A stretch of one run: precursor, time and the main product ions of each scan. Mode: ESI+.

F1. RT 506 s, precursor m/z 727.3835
strong (>30%): 427.1870
medium (5-30%): 239.0317 369.1832 371.1253 613.2682 615.2122 669.3302 671.2740
weak (<5%): 295.1122 424.1955 557.2136 561.8712

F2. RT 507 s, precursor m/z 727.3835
strong (>30%): 427.1294 669.3186 671.2626
weak (<5%): 615.2338 667.3841 670.3613 709.6434

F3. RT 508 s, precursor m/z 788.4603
strong (>30%): 401.2083
medium (5-30%): 241.0616 245.0937
weak (<5%): 189.0315 210.1516 269.7523 269.7818 300.8539 345.1418 409.9353 438.7397 438.7775 458.7208 492.2521 586.7020 691.3647 701.3541 715.7003

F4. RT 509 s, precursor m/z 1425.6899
strong (>30%): 723.3774 724.4032 725.3928

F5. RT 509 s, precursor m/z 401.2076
strong (>30%): 189.0397 245.0512
medium (5-30%): 241.0866 345.1372
weak (<5%): 301.1224

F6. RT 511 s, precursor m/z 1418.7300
strong (>30%): 692.3758 717.7645 718.6788 724.4691 1161.9469 1258.5697 1299.7291 1329.9575 1399.5433
medium (5-30%): 708.4091 723.3715 957.5695 968.4879 1018.4993 1049.1763 1052.5458 1103.4839 1116.5492 1130.4253 1298.0054 1360.6660

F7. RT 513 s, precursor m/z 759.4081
strong (>30%): 401.2081
medium (5-30%): 241.0621 245.0935 701.3561
weak (<5%): 189.0297 208.0865 301.1554 315.1367 327.1284 345.1440 347.7481 371.1970 400.1891 404.1925 459.2108 650.6685 700.6965

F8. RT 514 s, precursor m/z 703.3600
strong (>30%): 245.0936 401.2086 402.2118 403.2144
medium (5-30%): 189.0310 190.0344 241.0624 242.0659 246.0968 247.0988
weak (<5%): 101.0593 191.0361 243.0676 297.1248 298.1266 301.1561 302.1592 315.1381 316.1386 345.1454 346.1482 371.1985 372.2014 703.3612

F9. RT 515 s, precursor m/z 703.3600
strong (>30%): 401.3629 402.2238
medium (5-30%): 403.1277 646.2853
weak (<5%): 189.0383 241.0708 242.0919 245.0946 246.1068 371.1832 372.1998 645.3265 647.2715

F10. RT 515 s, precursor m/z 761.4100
strong (>30%): 401.2083 402.2117
medium (5-30%): 241.0623 242.0659 245.0942 246.0950 403.2143 702.3555 703.3618
weak (<5%): 108.9593 173.9070 189.0290 257.0874 299.8410 301.1567 302.1539 401.0250 414.8857 653.7698 695.3142

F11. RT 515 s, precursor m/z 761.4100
strong (>30%): 702.4182 703.3484
medium (5-30%): 701.6287

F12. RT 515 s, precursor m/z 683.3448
strong (>30%): 369.1825 543.1907 571.2224 599.2532 627.2850 683.3473
medium (5-30%): 181.0260 259.1094 283.1093 313.1198 383.1980 655.3162
weak (<5%): 147.1171 175.0155 203.0469 227.0469 231.0780 241.0627 245.0936 295.1091 339.1719 353.1880 367.2041 397.2141 487.1286 515.1594

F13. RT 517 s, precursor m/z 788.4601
strong (>30%): 401.2083
medium (5-30%): 189.0308 241.0612 245.0938
weak (<5%): 95.1084 190.2375 194.9643 358.1450 508.0501 600.3802 601.1013 743.2957

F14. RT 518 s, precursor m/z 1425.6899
strong (>30%): 723.3624 724.3450 725.3336

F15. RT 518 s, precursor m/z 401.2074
strong (>30%): 245.0637
medium (5-30%): 189.0228 241.0489 301.1346 345.1152
weak (<5%): 83.0266 101.0937

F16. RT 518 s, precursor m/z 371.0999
strong (>30%): 266.9989 285.0095 355.0700
medium (5-30%): 149.0447 241.0625 281.0510 299.0618
weak (<5%): 91.0572 147.0658 268.9781 339.0382

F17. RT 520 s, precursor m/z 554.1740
strong (>30%): 371.0645
medium (5-30%): 519.1672 535.3429 536.4572 537.0893
weak (<5%): 223.1477 518.4248

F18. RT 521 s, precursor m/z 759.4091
strong (>30%): 401.2083
medium (5-30%): 241.0619 245.0936 701.3566
weak (<5%): 96.9545 112.0009 129.0624 132.0281 143.1578 175.8643 189.0309 196.2209 301.1554 323.2978 334.7594 371.1980 455.0105 459.2131 578.5421 704.0249 713.1148 730.7072 730.7789

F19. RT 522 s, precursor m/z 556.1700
strong (>30%): 313.1933 371.0944 373.0948 521.1102 538.4732 539.3224
medium (5-30%): 285.2891 301.0300 372.3411 495.4510 497.4946 501.0812 501.9370 537.2953 547.6252
weak (<5%): 177.1453 223.0992 228.7366 249.2531 258.1544 281.3396 299.1704 327.2777 352.8462 370.4431 374.1642 406.8020 412.4309 443.2095 447.3481 470.8600 471.8585 475.2450 525.1179 539.9323

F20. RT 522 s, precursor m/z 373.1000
strong (>30%): 268.9963 287.0067 357.0677
medium (5-30%): 266.9991 267.9998 283.0489 285.0094 286.0108
weak (<5%): 139.0440 149.0460 167.0583 183.2009 232.7988 247.0727 247.9870 270.9759 277.1004 283.2655 285.0805 299.8304 301.0583 337.7407 341.0326

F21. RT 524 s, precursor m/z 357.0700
strong (>30%): 267.9993 268.9959 287.0066 357.0674
medium (5-30%): 266.9988 285.0096 286.0097
weak (<5%): 91.0569 121.0844 146.0466 168.8642 177.2034 234.8917 263.1212 269.9776 270.9756 273.7660 288.0143 340.0382 341.0368

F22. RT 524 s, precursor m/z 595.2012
strong (>30%): 577.5125
medium (5-30%): 184.0848 199.1795 297.2155 324.7891 349.2632 373.0612 415.2813 435.8721 459.4744 463.4044 466.4398 470.9153 476.7487 482.3463 501.3656 532.4195 535.5099 537.3044 538.2734 547.5352 553.5081 558.3006 559.4749 564.4767 569.2004 576.5079 578.9081 580.0135 586.0698 588.5377
weak (<5%): 370.9901 519.3536 522.3323 536.3531 561.2339

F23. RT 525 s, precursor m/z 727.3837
strong (>30%): 669.2631
medium (5-30%): 427.2066 615.2439 668.3404 670.0771 671.2725
weak (<5%): 310.8279 628.9987 639.1036 654.5305 664.3455 673.5638 691.5284 709.5422

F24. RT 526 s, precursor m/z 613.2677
strong (>30%): 313.1200 557.2070 613.2693
medium (5-30%): 181.0262 245.0940 283.1095 369.1828 501.1443
weak (<5%): 175.0157 189.0312 227.0471 231.0784 239.0471 241.0627 257.0573 297.1254 327.1359 353.1881 383.1982

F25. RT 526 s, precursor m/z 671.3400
strong (>30%): 613.7764 614.3978
medium (5-30%): 370.2655 558.3074 615.1638
weak (<5%): 369.2976 557.4002 559.2802

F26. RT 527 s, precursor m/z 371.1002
strong (>30%): 266.9986 285.0092 355.0697
medium (5-30%): 149.0445 181.0257 281.0507 299.0617
weak (<5%): 121.8557 182.0293 197.7920 198.1946 223.0643 268.9778 339.0380

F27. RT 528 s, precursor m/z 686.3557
strong (>30%): 669.3994
medium (5-30%): 627.4882 630.4837 651.6743 668.6221
weak (<5%): 183.9435 328.0494 376.1165 387.3745 393.2939 441.2863 475.7932 492.5273 498.7182 503.3515 550.7927 586.3247 596.5305 652.6638 654.5762 670.2558

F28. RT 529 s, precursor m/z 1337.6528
strong (>30%): 613.2471 669.3014
medium (5-30%): 557.2044
weak (<5%): 313.1000 369.1360 501.2030 669.9596

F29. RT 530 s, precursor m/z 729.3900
strong (>30%): 669.4751 670.3629
medium (5-30%): 613.3640 614.2427 671.3018
weak (<5%): 164.8520 255.0980 428.3207 429.2733 545.4884 555.5269 644.6680 647.4112 654.6804 655.5925 663.4276 672.0844 686.8812

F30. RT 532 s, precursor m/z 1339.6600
strong (>30%): 613.2527 614.2341 669.3389 670.3470 671.3397
medium (5-30%): 557.2175 558.1744 615.2592
weak (<5%): 313.1295 369.1981 370.1272 559.1324

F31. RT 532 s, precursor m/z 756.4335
strong (>30%): 669.3835
medium (5-30%): 538.3331 613.2137 670.3306 697.3395 707.3420 713.5510 747.5358
weak (<5%): 184.1615 205.1292 222.0211 310.2746 363.8297 456.2991 478.3481 481.8834 516.1630 579.5934 639.4450 653.5314 671.5126 690.2922 698.3296 699.2260 711.5986 720.3599 737.6151 739.3994

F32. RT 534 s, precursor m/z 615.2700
strong (>30%): 313.1196 314.1233 315.1254 559.2115 615.2752
medium (5-30%): 181.0258 245.0937 283.1091 284.1121 369.1825 370.1858 371.1882 503.1503 558.2092
weak (<5%): 175.0151 182.0294 183.0299 189.0308 190.0342 227.0467 228.0494 229.0516 246.0967 247.0990 257.0569 258.0629 285.1148 297.1263 298.1281 299.1281 327.1364 328.1403 329.1425 385.2047 502.1463 557.1969

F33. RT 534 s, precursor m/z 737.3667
strong (>30%): 369.1823 557.2070 613.2686 669.3311
medium (5-30%): 181.0260 313.1196 546.2573
weak (<5%): 106.8516 213.0280 240.1037 245.0927 273.0154 283.1104 292.9684 339.1703 359.3386 383.1948 413.9805 479.0484 617.8223 651.1459 690.4776 706.5031 707.2729 720.2500

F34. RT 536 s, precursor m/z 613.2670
strong (>30%): 313.1197 557.2066 613.2687
medium (5-30%): 181.0260 227.0469 245.0937 283.1093 369.1823 501.1438
weak (<5%): 175.0154 189.0311 239.0468 241.0626 257.0569 297.1250 327.1358 353.1881 383.1978

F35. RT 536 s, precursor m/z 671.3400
strong (>30%): 614.3339 615.2635
medium (5-30%): 370.1600 558.2185 559.1862 613.3180
weak (<5%): 369.1761 371.1787 557.2543

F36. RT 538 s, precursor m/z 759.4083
strong (>30%): 227.0679 401.2085 575.3514
medium (5-30%): 127.0150 197.0562 241.0626 245.0938 363.1706 419.2332 691.3127 701.3585
weak (<5%): 101.0560 159.0514 189.1559 194.0671 226.9620 301.1624 361.1538 558.1832 615.2749 622.5446 692.3144

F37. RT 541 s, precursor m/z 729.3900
strong (>30%): 669.3235 670.3466 671.3723
medium (5-30%): 614.2882 644.1486 712.6055
weak (<5%): 267.1152 415.2508 429.2216 441.0726 472.4538 473.3842 500.3816 523.0753 545.4476 573.4551 574.3818 611.3533 613.2836 615.3625 638.5541 645.0933 647.3499 667.4399 685.4771 688.0349 691.4488 692.5245 710.3961 711.5488

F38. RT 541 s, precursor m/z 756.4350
strong (>30%): 669.3456
medium (5-30%): 456.1610 538.1506 613.3209 670.5077 671.4124 696.4419 697.4575 698.4126 699.4184 713.3929 737.5250 738.4456 739.5247
weak (<5%): 501.2315 521.4850 525.2414 528.8095 565.2852 632.4347 638.2780 655.2128 667.4523 672.3280 673.3679 674.4852 675.3149 683.4913 688.3869 695.4668 702.5147 718.2722 719.4502 720.3536 724.7123 747.4516

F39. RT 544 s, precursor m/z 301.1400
strong (>30%): 300.1445 301.1433
medium (5-30%): 301.2109
weak (<5%): 300.0430 300.0742 300.1985 300.2161 300.2480 300.2632

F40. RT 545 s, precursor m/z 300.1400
strong (>30%): 283.2581
medium (5-30%): 267.2311 282.2888
weak (<5%): 125.0558 168.1107 169.1844 188.0826 204.1105 236.2076 242.1621 257.3203 259.1468 264.3300 268.3139 284.1332

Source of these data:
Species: Homo sapiens
Instrument: LTQ Velos ETD
Material: cerebrospinal fluid
Clinical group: reference population, no known metabolic disease
Method: LC-MS/MS lipidomics, positive mode
Study: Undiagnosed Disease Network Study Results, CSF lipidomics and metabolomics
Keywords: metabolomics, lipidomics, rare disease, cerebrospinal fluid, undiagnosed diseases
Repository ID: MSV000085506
